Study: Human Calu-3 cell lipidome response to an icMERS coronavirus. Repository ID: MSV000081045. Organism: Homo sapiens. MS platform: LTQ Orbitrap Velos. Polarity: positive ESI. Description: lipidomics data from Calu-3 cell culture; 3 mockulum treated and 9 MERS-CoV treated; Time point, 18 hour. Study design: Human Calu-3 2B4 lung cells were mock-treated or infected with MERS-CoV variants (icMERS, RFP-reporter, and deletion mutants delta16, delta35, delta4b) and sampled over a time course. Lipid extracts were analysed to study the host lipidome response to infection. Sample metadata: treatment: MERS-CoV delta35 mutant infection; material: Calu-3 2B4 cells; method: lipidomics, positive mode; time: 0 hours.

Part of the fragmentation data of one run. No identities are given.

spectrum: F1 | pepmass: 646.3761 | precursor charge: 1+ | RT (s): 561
mz	relative abundance [%]
601.3282	100.0
583.3065	4.1
534.5378	3.3
529.2581	18.9
401.2094	10.3
329.1515	2.4
200.9810	4.1
//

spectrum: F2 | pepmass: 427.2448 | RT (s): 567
mz	relative abundance [%]
410.2191	56.4
359.0750	32.7
341.0645	95.5
261.1114	16.5
217.0854	57.4
199.0748	4.8
193.0491	100.0
149.0229	31.6
//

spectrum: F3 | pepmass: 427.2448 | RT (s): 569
mz	relative abundance [%]
410.2965	100.0
409.1773	2.1
342.1250	3.0
341.1040	32.1
269.2739	2.6
261.1416	2.1
217.0538	2.2
199.0657	2.6
193.0119	17.3
//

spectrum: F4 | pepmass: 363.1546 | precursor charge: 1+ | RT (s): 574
mz	relative abundance [%]
346.2324	39.4
345.2796	100.0
344.2294	7.7
331.1802	11.7
321.2229	9.5
317.3666	13.7
307.2195	50.3
305.2502	25.8
303.1923	45.2
289.2636	6.9
281.0850	16.0
279.1078	7.1
263.1060	11.7
261.0676	9.0
257.2393	17.3
241.1612	11.4
209.1523	22.6
195.0501	24.2
187.0657	16.4
177.0714	17.0
147.1649	7.2
133.0919	19.1
//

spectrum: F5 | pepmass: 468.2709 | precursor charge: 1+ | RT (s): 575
mz	relative abundance [%]
459.2997	32.9
451.1870	100.0
450.3014	98.7
441.0852	6.8
433.4159	14.1
432.6607	14.8
425.1592	6.3
424.1992	14.4
422.4970	6.4
416.3351	5.4
414.0720	8.1
411.2083	16.2
410.2925	54.6
409.6640	19.6
405.3291	15.4
368.9403	14.7
365.3423	6.9
328.2518	6.4
309.2644	5.6
301.2263	6.8
233.1855	7.2
182.0652	8.0
//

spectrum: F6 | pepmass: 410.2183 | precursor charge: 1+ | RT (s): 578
mz	relative abundance [%]
399.1064	7.2
393.2807	100.0
392.3545	97.3
391.4639	22.6
375.4205	15.3
357.3667	32.3
352.1659	15.8
351.2457	10.1
350.3043	15.3
347.3785	7.1
337.2770	12.1
336.2768	35.0
328.2803	12.0
327.1900	19.7
326.1272	13.2
325.0479	8.8
309.2691	23.1
290.2374	10.3
288.2927	5.5
277.1529	5.7
243.0085	5.7
140.1635	6.2
//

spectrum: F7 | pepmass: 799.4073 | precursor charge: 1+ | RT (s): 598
mz	relative abundance [%]
781.6129	66.3
768.1809	30.1
767.4858	27.6
755.2550	43.5
741.6518	43.0
737.0035	31.1
722.7084	35.8
714.9053	26.7
712.6714	42.4
700.9130	44.6
697.7093	25.5
677.2108	31.5
669.6372	38.4
667.4312	29.7
614.6838	73.6
613.9739	63.7
600.7595	37.1
592.7574	63.8
591.6486	100.0
533.4589	25.5
222.0225	32.8
207.9852	31.7
//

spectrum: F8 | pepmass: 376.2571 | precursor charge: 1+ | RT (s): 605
mz	relative abundance [%]
359.3477	18.6
358.3206	72.2
317.2592	4.5
303.2459	4.6
302.2266	37.7
294.2076	10.8
293.2245	100.0
292.3001	12.8
291.0960	5.6
275.2576	7.8
209.1200	12.0
//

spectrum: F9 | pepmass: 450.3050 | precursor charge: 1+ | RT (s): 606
mz	relative abundance [%]
442.1726	2.1
433.3181	5.0
432.3646	10.3
431.4009	2.1
405.4676	2.4
392.2454	100.0
390.1736	11.2
348.8068	2.2
344.1589	2.6
311.1105	21.0
//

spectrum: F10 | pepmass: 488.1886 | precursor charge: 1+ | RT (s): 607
mz	relative abundance [%]
471.2600	100.0
470.2794	10.2
376.3273	3.6
375.1692	9.3
368.3145	2.9
340.2479	2.3
//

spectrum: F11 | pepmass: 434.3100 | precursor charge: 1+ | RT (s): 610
mz	relative abundance [%]
417.3905	67.3
416.4480	100.0
402.1789	13.4
399.3666	28.5
398.4299	25.3
393.3242	30.4
392.4469	25.8
391.3349	12.2
376.3073	84.4
374.3183	31.9
363.4004	12.2
350.3586	52.2
334.8081	24.6
333.2217	13.6
332.2820	12.6
325.2306	38.5
323.2063	50.7
321.0705	41.1
314.3232	12.0
311.2720	35.7
290.2952	20.1
265.9482	14.4
//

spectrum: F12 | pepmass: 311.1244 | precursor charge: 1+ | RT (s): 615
mz	relative abundance [%]
294.2431	17.5
293.2331	100.0
292.2594	5.4
283.3125	29.5
279.1833	4.4
276.2849	9.5
275.2638	16.5
269.0851	11.7
265.2622	8.1
255.2276	4.6
251.1700	12.2
237.2829	7.3
233.1593	5.3
223.2436	4.7
205.1211	17.9
177.1173	8.0
153.1569	6.8
149.0777	5.4
142.8794	75.3
138.0529	15.0
123.1590	4.7
107.0580	6.0
//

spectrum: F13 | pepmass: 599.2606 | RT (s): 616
mz	relative abundance [%]
581.5782	2.7
487.5008	55.3
486.6675	6.7
460.4408	45.7
431.1053	12.6
348.3388	3.6
312.1832	5.4
311.1252	100.0
140.0598	2.4
//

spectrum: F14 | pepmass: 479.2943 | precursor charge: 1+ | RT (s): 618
mz	relative abundance [%]
471.2558	13.9
467.8111	13.3
462.3250	24.7
461.3477	63.7
460.7073	15.1
444.5327	7.8
443.4525	14.5
436.2835	8.3
434.3496	7.9
422.3399	9.7
421.3534	54.8
419.2875	38.1
409.3297	7.8
405.3889	10.9
397.1771	8.5
394.9891	8.9
394.3531	7.5
392.3910	100.0
377.4275	15.0
365.4459	8.0
311.2209	14.8
203.1723	7.9
//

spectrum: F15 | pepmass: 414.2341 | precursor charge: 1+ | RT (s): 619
mz	relative abundance [%]
405.4431	25.4
397.3912	88.7
396.4245	100.0
392.0685	18.7
381.3686	9.4
369.2670	19.1
368.3134	10.1
357.1910	20.7
356.3733	19.4
355.2979	17.8
354.3018	14.0
351.2283	12.0
347.1863	9.7
342.3685	13.5
337.3169	19.5
332.2909	14.5
328.9733	19.9
312.3051	9.3
301.2665	30.8
287.0704	11.4
261.1860	11.2
240.2188	9.4
//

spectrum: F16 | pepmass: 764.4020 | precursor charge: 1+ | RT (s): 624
mz	relative abundance [%]
755.6856	5.2
747.5551	10.7
746.8801	3.2
711.1455	2.3
688.2457	2.1
687.3907	100.0
679.1596	2.9
666.5012	5.0
629.4600	10.7
615.4359	9.0
605.6494	2.1
579.7109	16.7
578.6490	3.9
577.6987	2.9
501.3801	81.3
487.2615	69.6
315.2540	17.3
301.1800	44.8
287.1320	11.5
241.1418	2.1
//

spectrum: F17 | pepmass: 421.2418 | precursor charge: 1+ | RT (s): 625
mz	relative abundance [%]
376.2580	100.0
375.2507	12.0
341.2639	3.6
337.1871	2.2
291.1932	24.9
//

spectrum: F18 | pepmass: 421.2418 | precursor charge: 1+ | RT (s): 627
mz	relative abundance [%]
403.2912	4.9
376.3195	31.9
375.2909	8.6
341.3182	2.2
337.2173	17.8
320.1857	2.5
319.1919	100.0
//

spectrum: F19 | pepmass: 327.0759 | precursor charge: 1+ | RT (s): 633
mz	relative abundance [%]
310.1298	3.4
309.2080	100.0
308.3834	3.4
267.1505	4.5
251.0023	16.7
223.0378	5.0
207.1340	6.5
205.0643	96.6
174.9714	2.3
149.1158	2.2
104.9545	39.4
//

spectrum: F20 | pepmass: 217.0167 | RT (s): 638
mz	relative abundance [%]
199.1601	100.0
189.1321	47.7
175.9382	75.4
175.1365	28.2
173.1267	92.0
171.0646	8.7
161.0931	28.4
157.9549	25.2
157.0796	92.9
155.0622	69.9
149.1925	11.7
143.0366	8.7
135.1221	22.0
133.0338	16.8
130.1496	4.2
128.8948	8.6
121.0601	5.3
114.9332	11.4
111.0608	13.3
109.0506	4.7
105.1026	4.2
95.0216	11.4
//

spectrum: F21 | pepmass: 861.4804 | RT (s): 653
mz	relative abundance [%]
843.4781	42.9
839.1885	11.4
826.8848	9.8
825.5109	13.3
819.3432	10.3
815.2858	7.8
812.9113	10.1
804.0327	10.4
802.9826	12.2
787.9780	12.3
785.7716	14.7
779.3842	7.7
776.3664	33.4
774.6911	100.0
773.5585	13.9
736.2820	8.5
696.3505	11.4
676.7336	73.2
650.4259	7.1
620.7594	8.5
535.2958	8.1
463.1262	12.4
//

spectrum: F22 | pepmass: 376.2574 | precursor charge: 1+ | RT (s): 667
mz	relative abundance [%]
359.2734	28.9
358.3257	63.2
341.1971	6.3
340.1107	4.6
330.2697	4.9
319.2171	13.1
318.2787	6.6
313.2592	4.6
306.1613	16.3
303.3167	10.5
302.1822	46.3
294.2397	12.9
293.1588	100.0
292.1764	75.7
291.1768	13.5
276.2033	5.1
275.2406	22.4
274.1946	10.7
271.7047	8.5
260.2229	14.4
259.1282	6.6
209.1509	11.5
//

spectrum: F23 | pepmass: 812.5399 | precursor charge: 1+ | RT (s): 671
mz	relative abundance [%]
725.5852	19.2
715.7321	2.3
714.7029	8.3
628.6097	2.1
627.6012	100.0
605.6782	13.9
207.9642	19.3
//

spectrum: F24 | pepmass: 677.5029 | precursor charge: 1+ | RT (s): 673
mz	relative abundance [%]
659.6465	3.7
645.5176	17.7
643.5459	21.5
631.5865	3.0
630.6182	11.0
587.4976	3.1
572.5231	19.3
566.4623	3.0
565.4015	63.5
564.5911	7.0
556.5965	5.8
539.5197	7.8
538.4009	100.0
531.4600	3.8
516.5039	3.2
475.4860	3.0
474.4122	23.3
473.3989	4.1
460.4443	4.0
426.3108	7.5
362.3346	3.8
140.0390	3.7
//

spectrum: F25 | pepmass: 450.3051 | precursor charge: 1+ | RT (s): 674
mz	relative abundance [%]
442.1526	3.5
433.4513	7.7
418.2801	3.2
415.2305	14.6
408.3789	3.1
407.0280	5.3
405.8006	3.8
392.3465	100.0
391.4688	7.9
390.2129	9.3
387.4563	4.5
369.0148	3.6
366.3372	3.9
365.1186	7.1
358.0632	4.0
331.2634	4.2
303.3496	3.5
291.2201	3.2
283.3373	7.0
225.0991	4.5
209.0987	3.3
191.0378	11.2
//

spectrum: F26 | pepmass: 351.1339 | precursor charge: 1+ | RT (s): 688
mz	relative abundance [%]
334.1721	9.3
333.2894	100.0
315.3446	15.3
309.2711	4.7
307.2049	4.2
305.3092	13.6
295.2255	13.5
293.2920	6.7
291.2892	15.6
263.2634	5.4
262.1953	5.7
255.2051	5.0
249.1562	4.6
235.2882	4.6
229.1946	9.5
223.2004	4.2
219.1726	4.8
207.2581	7.7
195.1758	10.9
193.2310	8.3
163.1918	4.3
138.1339	18.3
//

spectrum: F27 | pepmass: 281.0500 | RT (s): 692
mz	relative abundance [%]
264.3258	24.2
263.2246	100.0
262.2821	4.8
253.2335	3.8
245.2024	41.5
239.1209	4.5
235.2007	6.0
225.1514	7.2
223.0905	4.6
221.2368	10.2
211.2554	4.1
206.0954	3.1
205.2237	4.6
190.8335	3.0
183.2155	3.8
169.0893	5.4
165.1532	4.3
153.0864	4.2
149.1082	6.4
137.0930	6.1
123.1085	6.9
104.9675	3.2
//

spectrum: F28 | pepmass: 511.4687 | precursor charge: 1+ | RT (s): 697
mz	relative abundance [%]
503.4937	14.5
502.8857	52.9
495.5063	21.8
494.4670	56.2
493.4936	82.7
481.0799	21.7
476.2489	16.8
467.5588	17.3
454.4316	15.4
453.3003	38.1
452.4175	13.7
451.2333	51.2
439.5089	11.6
428.2654	100.0
426.2711	13.6
407.1456	11.2
397.4309	13.2
395.2243	11.7
371.2387	57.2
351.2144	12.5
311.3016	38.8
129.0099	16.7
//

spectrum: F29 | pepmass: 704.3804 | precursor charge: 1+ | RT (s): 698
mz	relative abundance [%]
704.3732	3.6
687.5468	12.3
686.6183	4.9
633.3967	12.2
627.4084	54.2
615.2997	27.7
573.3958	15.6
569.4125	4.9
515.4338	18.1
501.4297	13.3
487.3319	100.0
441.3076	40.1
427.2961	25.7
387.2773	17.2
373.3404	3.2
315.0958	7.9
301.1784	38.3
287.2235	23.5
255.1076	14.4
241.1101	24.4
201.0844	6.7
187.0896	5.0
//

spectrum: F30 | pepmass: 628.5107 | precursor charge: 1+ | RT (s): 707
mz	relative abundance [%]
611.4747	7.0
570.5363	2.0
517.4564	19.4
516.4519	100.0
515.4372	6.7
490.4706	5.5
489.4299	25.4
474.5221	5.2
377.1663	2.4
342.2970	2.5
341.3398	2.5
140.0542	5.2
//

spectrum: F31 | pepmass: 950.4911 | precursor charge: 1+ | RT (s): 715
mz	relative abundance [%]
934.3141	4.9
933.4727	24.0
932.5892	11.5
919.6674	13.8
915.6736	6.7
906.6225	7.9
893.0792	5.8
890.8579	7.4
888.6034	7.4
878.3317	8.5
873.5401	74.5
863.6548	6.6
815.5872	22.6
715.4951	6.1
687.5449	100.0
673.4460	24.1
615.4991	6.2
501.4106	29.8
487.3220	54.9
473.4544	5.9
301.1541	30.9
287.1555	8.6
//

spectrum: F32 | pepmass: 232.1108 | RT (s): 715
mz	relative abundance [%]
232.1114	100.0
214.1799	0.9
203.1462	0.6
189.1279	0.8
186.0862	0.5
176.1686	0.7
176.1137	2.3
175.1118	2.2
174.1278	2.6
172.1324	0.7
162.0994	0.9
161.0959	1.4
148.0841	0.7
91.1182	0.6
//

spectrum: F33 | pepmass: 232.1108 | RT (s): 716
mz	relative abundance [%]
215.1326	53.4
214.1995	100.0
204.1682	13.1
197.1796	11.8
190.0981	13.5
186.1053	3.1
176.0313	26.0
175.1248	20.4
174.0458	35.5
173.0998	11.9
171.0165	6.4
170.0298	4.2
161.1090	15.3
159.9260	2.1
149.0976	12.1
147.9654	11.4
136.0186	6.7
135.0550	8.4
133.0194	5.2
110.0231	10.5
109.1397	13.1
99.9695	5.1
//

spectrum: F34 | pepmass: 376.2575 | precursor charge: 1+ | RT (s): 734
mz	relative abundance [%]
359.3076	39.9
358.3388	100.0
357.4171	12.9
334.2124	14.7
333.1654	6.7
332.1172	4.6
320.2844	7.5
319.2648	5.0
318.1186	11.7
317.1931	9.8
306.2744	12.4
303.1178	5.1
302.2328	40.1
294.1924	13.5
293.2129	76.3
292.1838	92.0
291.2113	6.9
289.3102	5.3
271.1506	4.5
239.1208	5.4
218.1422	6.3
209.1468	7.8
//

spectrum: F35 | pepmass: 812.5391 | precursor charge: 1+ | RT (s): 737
mz	relative abundance [%]
725.5370	13.5
714.6087	6.8
627.5828	100.0
605.5844	16.5
341.3525	2.8
207.8882	17.5
//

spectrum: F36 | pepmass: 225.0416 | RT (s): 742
mz	relative abundance [%]
210.9981	14.9
208.9870	100.0
207.1140	70.5
197.2085	4.9
189.1635	10.8
183.1587	6.9
182.1033	2.6
179.1304	31.9
167.1552	4.4
165.1948	6.4
161.1387	3.0
155.1360	3.9
151.1453	4.8
140.9305	3.7
137.0499	7.4
127.0859	4.2
123.0321	20.7
111.1334	6.1
105.0974	13.5
98.9881	2.6
97.0478	4.8
85.0690	2.7
//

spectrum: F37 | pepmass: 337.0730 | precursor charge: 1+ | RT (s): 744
mz	relative abundance [%]
320.3138	7.3
319.2389	100.0
309.2476	7.1
305.2700	5.2
301.2701	8.5
295.2068	17.8
279.2510	11.0
277.1733	14.0
275.1843	8.6
259.1202	9.2
249.1620	8.0
236.0652	3.6
231.0948	10.5
223.1370	3.1
221.1975	3.7
215.0917	4.0
193.2486	7.4
191.2384	4.5
137.0670	5.6
127.0126	3.1
123.0612	7.4
91.0854	4.0
//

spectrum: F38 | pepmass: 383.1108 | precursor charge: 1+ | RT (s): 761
mz	relative abundance [%]
365.2896	68.9
347.4003	7.3
341.2930	5.9
327.1512	9.1
325.2798	6.5
324.2348	6.0
323.2654	24.8
312.2256	5.8
311.2232	6.4
301.0107	11.7
297.7614	5.4
297.0656	52.5
281.2253	8.4
271.2303	21.9
255.2948	10.8
253.2355	5.3
251.2058	5.3
247.2934	13.7
246.2613	11.0
217.0717	100.0
163.0894	22.2
148.9796	72.7
//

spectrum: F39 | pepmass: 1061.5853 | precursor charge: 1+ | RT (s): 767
mz	relative abundance [%]
1045.2206	26.7
1034.2928	22.4
1030.8788	97.7
1018.5897	46.0
1017.9600	32.5
1017.0602	44.6
1013.1479	21.3
1004.1641	28.2
1001.6709	22.3
998.5329	30.7
979.6952	61.8
976.5594	100.0
974.6346	31.1
961.5338	24.1
955.6661	26.1
942.1903	25.2
922.7997	34.4
921.1137	25.6
754.8813	23.8
748.4343	61.9
674.6238	20.1
637.7485	22.4
//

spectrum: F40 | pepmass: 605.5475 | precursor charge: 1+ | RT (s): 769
mz	relative abundance [%]
605.5448	100.0
589.4551	12.5
588.4617	19.3
587.5135	9.0
569.5392	1.8
561.8671	2.7
547.3798	3.8
545.6736	6.0
531.6516	6.7
524.7067	2.2
521.2271	1.8
520.2431	2.0
372.2825	2.1
341.3214	3.0
321.2597	4.3
267.3006	11.4
266.2570	2.1
265.2310	26.0
262.2380	4.1
247.2178	4.1
150.9995	5.2
149.1198	3.1
//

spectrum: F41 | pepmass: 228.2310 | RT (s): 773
mz	relative abundance [%]
211.2160	63.5
210.1404	100.0
196.1295	3.2
193.1843	11.7
192.2403	12.8
186.9764	6.0
186.1599	11.2
183.0673	3.2
170.9388	20.6
170.0381	16.5
169.1674	7.1
168.1874	9.3
166.1888	2.4
165.0209	2.1
152.1264	3.9
145.0277	3.3
126.1240	4.9
116.0824	2.5
114.0932	5.1
111.0897	9.1
95.0315	4.1
57.0557	2.2
//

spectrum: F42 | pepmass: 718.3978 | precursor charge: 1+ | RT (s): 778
mz	relative abundance [%]
701.5068	25.3
700.4991	6.6
675.3290	8.8
647.3222	14.8
641.4029	74.4
633.4108	3.7
629.3458	19.4
587.3586	15.9
583.3392	3.6
569.3409	3.1
515.3270	10.3
501.3105	100.0
455.2777	39.3
441.3391	38.7
401.2897	11.0
387.3013	23.5
315.2508	20.3
301.1085	57.8
255.0844	32.7
241.0973	11.3
201.0791	7.5
183.0886	5.2
//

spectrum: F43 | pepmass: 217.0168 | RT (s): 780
mz	relative abundance [%]
199.0809	75.7
189.1297	13.7
187.2032	2.4
182.2163	6.4
177.9496	4.0
176.0175	31.0
175.1573	15.1
173.1318	50.9
171.1308	6.3
159.1898	15.5
158.0342	19.3
157.0817	100.0
155.9448	3.3
155.0438	38.4
147.0734	14.2
143.0318	2.9
133.0260	2.1
125.1156	3.7
121.0943	9.5
114.9516	7.0
114.1013	5.4
95.0866	32.4
//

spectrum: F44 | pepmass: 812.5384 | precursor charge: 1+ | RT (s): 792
mz	relative abundance [%]
795.5968	2.1
725.6014	20.9
715.6165	3.6
714.6390	7.5
627.6261	100.0
606.6854	2.1
605.6415	12.7
207.9450	19.3
//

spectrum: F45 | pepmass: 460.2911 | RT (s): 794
mz	relative abundance [%]
451.6598	38.5
443.2622	96.5
442.2552	53.1
437.5071	10.2
425.3872	19.5
424.4384	12.3
417.0276	9.2
404.3300	46.5
403.3949	15.3
402.3024	15.3
400.2245	41.1
383.2704	14.9
380.3906	31.7
374.9261	34.3
348.3915	100.0
321.3995	34.4
315.2896	11.6
277.1028	14.2
275.1979	9.4
255.0789	11.4
191.0660	8.7
140.0664	35.9
//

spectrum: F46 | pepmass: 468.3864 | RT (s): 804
mz	relative abundance [%]
401.1221	100.0
383.1113	91.5
303.1582	8.3
297.0387	5.1
235.0960	57.0
217.0854	52.8
199.0750	7.9
167.0335	2.7
149.0229	48.7
//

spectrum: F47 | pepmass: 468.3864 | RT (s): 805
mz	relative abundance [%]
451.3582	38.1
450.3724	6.1
433.1682	3.5
401.0586	22.9
383.0995	100.0
303.1602	4.2
235.0357	26.0
217.0298	4.2
198.9608	5.9
183.9784	5.9
148.9660	3.3
//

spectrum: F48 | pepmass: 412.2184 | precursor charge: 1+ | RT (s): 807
mz	relative abundance [%]
412.2196	76.0
369.2136	4.3
356.1573	77.6
355.1493	100.0
328.1622	2.4
313.1517	19.4
257.0892	3.8
//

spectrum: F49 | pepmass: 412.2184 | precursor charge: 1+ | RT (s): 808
mz	relative abundance [%]
395.3281	3.7
394.4328	3.6
369.2342	13.2
357.2168	4.5
356.2031	100.0
355.2022	32.8
313.1890	9.5
//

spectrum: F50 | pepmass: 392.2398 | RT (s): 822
mz	relative abundance [%]
392.2436	100.0
374.2422	2.7
364.2490	1.7
363.2426	1.2
309.1685	1.7
308.1858	57.2
307.1836	37.4
306.1802	11.4
//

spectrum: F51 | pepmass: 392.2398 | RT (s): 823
mz	relative abundance [%]
374.2842	100.0
364.2627	3.6
363.2734	2.7
309.1602	6.9
308.1935	63.4
307.1945	55.9
306.1955	16.0
290.1801	12.3
289.1560	5.4
224.1320	2.3
//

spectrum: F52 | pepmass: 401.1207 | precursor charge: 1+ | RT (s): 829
mz	relative abundance [%]
392.9168	10.4
384.4133	8.3
383.3051	46.1
369.3568	4.5
365.4127	14.9
359.1274	3.6
355.3553	4.4
341.2806	8.0
329.2481	12.9
315.6956	3.3
310.9098	7.1
301.2200	88.2
300.1772	100.0
299.1779	44.7
257.2158	5.4
253.1625	3.3
235.1347	5.9
201.0926	19.6
200.0787	10.3
199.1169	15.0
185.1214	3.7
129.0163	4.3
//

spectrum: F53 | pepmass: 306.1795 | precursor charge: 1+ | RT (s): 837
mz	relative abundance [%]
306.1826	100.0
289.1432	13.7
288.2268	23.0
278.2888	3.3
271.1920	3.0
270.2306	2.7
264.9987	2.7
264.1455	3.8
262.1924	3.8
260.1992	4.6
250.1487	6.0
224.1805	2.9
223.0597	93.1
222.1650	50.3
213.1874	5.0
207.2169	3.1
204.0586	6.1
184.1286	17.3
183.1126	10.7
165.1960	2.9
149.0223	2.5
138.9823	3.3
//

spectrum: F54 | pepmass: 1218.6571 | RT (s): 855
mz	relative abundance [%]
1201.6398	100.0
1183.7004	3.9
1129.5081	18.2
1111.6208	3.7
1001.5357	10.8
929.5104	5.3
801.5203	9.5
729.4682	6.2
601.3484	8.5
529.2161	3.1
401.1761	4.3
//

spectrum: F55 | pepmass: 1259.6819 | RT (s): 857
mz	relative abundance [%]
1237.3049	22.3
1231.5751	18.1
1224.4597	68.6
1215.6007	48.0
1209.0612	36.4
1207.7173	40.7
1205.4381	18.7
1201.8226	57.2
1200.1339	23.1
1183.8052	10.3
1175.6045	62.7
1174.8953	100.0
1159.3848	34.0
1137.3066	17.6
1135.4750	17.2
1129.2505	15.9
1122.3071	16.0
1001.6627	11.9
995.4196	30.8
929.6501	23.0
819.9198	40.4
634.5524	12.2
//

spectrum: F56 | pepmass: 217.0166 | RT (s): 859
mz	relative abundance [%]
199.1379	100.0
189.1057	4.7
176.0384	56.7
173.1086	56.5
161.0654	19.3
158.1174	14.9
157.0155	78.0
155.0468	96.1
146.9867	7.2
135.0245	3.9
129.0778	14.2
127.0511	3.4
121.0564	4.4
115.0615	9.7
114.0497	5.1
110.9977	8.2
106.9279	4.0
//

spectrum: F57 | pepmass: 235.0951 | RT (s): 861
mz	relative abundance [%]
217.1294	100.0
207.2085	12.6
193.0095	58.2
189.1527	9.0
179.9130	4.4
179.1621	12.3
177.1879	11.1
175.1325	8.8
165.0360	33.6
161.2051	12.5
151.1519	27.6
149.0187	7.3
139.0359	3.5
137.1011	14.1
135.1010	10.2
132.9948	4.5
128.9139	3.4
125.0728	5.1
121.0194	3.6
113.0900	11.6
109.1031	15.6
85.0434	3.1
//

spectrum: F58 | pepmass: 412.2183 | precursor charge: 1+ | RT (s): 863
mz	relative abundance [%]
412.2195	47.5
369.2141	3.2
356.1572	68.5
355.1492	100.0
328.1620	2.3
313.1516	19.8
257.0891	4.7
//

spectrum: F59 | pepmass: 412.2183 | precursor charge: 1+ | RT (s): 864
mz	relative abundance [%]
369.2346	14.6
357.1624	2.9
356.1909	100.0
355.2065	32.2
313.1494	9.2
//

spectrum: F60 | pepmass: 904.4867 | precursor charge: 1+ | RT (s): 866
mz	relative abundance [%]
817.4686	6.2
573.2899	5.3
487.2512	9.2
441.2462	9.5
427.2286	6.9
387.2004	35.3
373.1838	15.7
315.1802	4.2
301.1639	50.7
287.1476	23.2
255.1583	46.5
245.1381	3.8
241.1427	82.1
201.1115	57.8
187.0958	100.0
183.1008	54.5
169.0857	16.1
147.0645	4.9
129.0542	33.0
115.0748	31.7
111.0435	45.0
101.0592	66.1
//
